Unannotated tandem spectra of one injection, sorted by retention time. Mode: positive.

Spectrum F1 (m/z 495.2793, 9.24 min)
90.9761	5
149.1282	6
167.9889	5
184.8804	5
242.0535	5
243.2829	4
249.1658	4
277.1638	4
293.1954	4
328.0782	6
343.1949	6
344.2157	5
406.9819	4
449.3199	5
450.3461	6
473.4173	4
477.2573	5
488.0795	4
492.3355	4
493.2017	5
493.2799	7
495.2820	100

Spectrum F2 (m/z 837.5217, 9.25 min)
115.0724	4
117.0837	3
175.1244	3
389.2316	3
409.7523	5
429.2648	2
447.2752	4
496.3147	4
505.3089	3
554.3512	3
555.3624	2
563.3558	3
583.3617	3
678.9415	2
782.4875	2
790.8253	4
791.1456	6
791.4866	3
809.0173	2
832.3403	2
834.4978	4
837.5198	100

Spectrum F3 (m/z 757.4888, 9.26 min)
115.0699	2
117.0837	1
133.0805	2
173.0903	1
175.1270	2
197.1042	1
215.1355	1
233.1687	3
313.1851	2
389.2350	3
425.2559	1
435.2382	1
447.2755	2
454.7694	2
505.3163	3
535.8206	1
541.3174	2
563.3500	2
565.3491	1
679.4395	1
755.4289	2
757.4904	100

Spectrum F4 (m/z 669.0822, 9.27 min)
87.0402	2
117.0865	3
133.0839	2
157.1201	2
221.1310	3
330.1950	2
360.1993	2
377.1974	2
388.2390	2
404.2150	2
407.1726	3
432.2491	2
447.2466	2
447.2599	2
454.7679	2
491.2869	2
562.3433	2
609.3578	2
666.3901	3
666.7256	2
667.3790	3
669.0817	100

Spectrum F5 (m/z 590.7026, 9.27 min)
79.0529	3
89.0562	4
186.1166	3
333.1786	3
371.2263	4
373.2011	4
389.2373	6
429.2625	3
435.2420	4
447.2746	5
468.2774	3
491.3049	6
497.2997	3
505.3177	4
506.3172	3
551.3242	5
563.3433	4
587.7837	3
588.1000	7
588.3524	7
588.6061	4
590.6982	100

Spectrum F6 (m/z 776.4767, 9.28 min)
117.0902	8
144.0694	5
158.9519	5
313.1931	4
337.2262	4
389.2331	4
434.2646	4
447.2632	8
462.7734	5
490.2872	6
491.2981	5
505.3062	5
549.3365	4
607.3758	4
623.3889	5
717.4762	6
723.4672	6
729.7573	4
731.3629	4
732.1091	4
768.5013	4
776.4771	100

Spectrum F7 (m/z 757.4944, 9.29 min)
108.0825	1
115.0705	1
117.0878	2
133.0823	1
175.1299	1
177.1109	1
186.1173	2
188.1026	1
233.1661	1
313.1896	1
322.1807	1
331.1992	1
389.2390	2
447.2745	1
455.2579	1
505.3188	2
563.3548	2
621.4005	1
679.4416	1
732.1202	1
737.4792	1
757.4935	100

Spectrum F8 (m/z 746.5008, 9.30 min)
115.0718	27
117.0871	57
133.0815	20
175.1265	43
186.1194	26
233.1697	36
244.1578	21
313.1903	22
331.1995	33
389.2383	64
390.2391	21
447.2783	89
448.2804	25
505.3169	100
506.3241	22
563.3575	37
564.3671	21
621.3998	37
622.4042	22
679.4363	34
680.4357	29
737.4781	30

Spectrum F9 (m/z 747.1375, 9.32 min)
99.0769	7
117.0877	10
157.1188	4
175.1279	15
313.1919	6
331.2006	5
371.2310	5
389.2412	21
429.2716	7
447.2788	16
503.3039	4
505.3228	11
506.3236	6
563.3639	9
564.3625	7
621.4020	12
622.4122	5
679.4401	9
680.4451	4
681.4496	4
737.4785	7
747.1384	100

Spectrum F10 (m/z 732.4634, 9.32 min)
89.0573	2
99.0775	2
108.0833	2
115.0720	2
117.0886	4
133.0828	3
177.1079	2
305.1493	2
349.1702	2
374.2260	3
418.7353	3
425.7578	2
432.2540	2
435.2420	2
476.2837	2
520.8145	2
527.3173	2
623.3823	2
684.1018	2
730.1006	2
730.4473	2
732.4630	100

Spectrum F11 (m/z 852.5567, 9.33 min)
115.0698	2
117.0879	2
175.1280	2
186.1211	2
233.1728	2
331.2009	2
347.1968	2
371.2368	2
389.2363	2
390.2322	2
405.2399	2
497.3178	1
506.3273	2
579.3589	2
612.3973	2
621.4196	2
695.4363	2
737.4933	1
795.5369	2
811.5198	3
825.8904	2
852.5560	100

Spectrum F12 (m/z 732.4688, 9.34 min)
115.0732	2
117.0895	3
177.1133	3
188.1021	2
309.2233	2
389.2318	2
391.2192	3
417.2477	2
419.2540	2
565.3481	2
611.3522	2
621.8855	2
672.7776	3
673.1137	3
673.4435	2
677.4518	2
678.4208	2
683.4350	2
711.4183	2
728.7918	2
730.4452	3
732.4681	100

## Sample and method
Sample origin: Mus musculus
Instrument: maXis
Treatment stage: Pre-treatment
Method: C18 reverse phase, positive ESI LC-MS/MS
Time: d0 pre treatment
Material: feces
Treatment: GOS in drinking water
MassIVE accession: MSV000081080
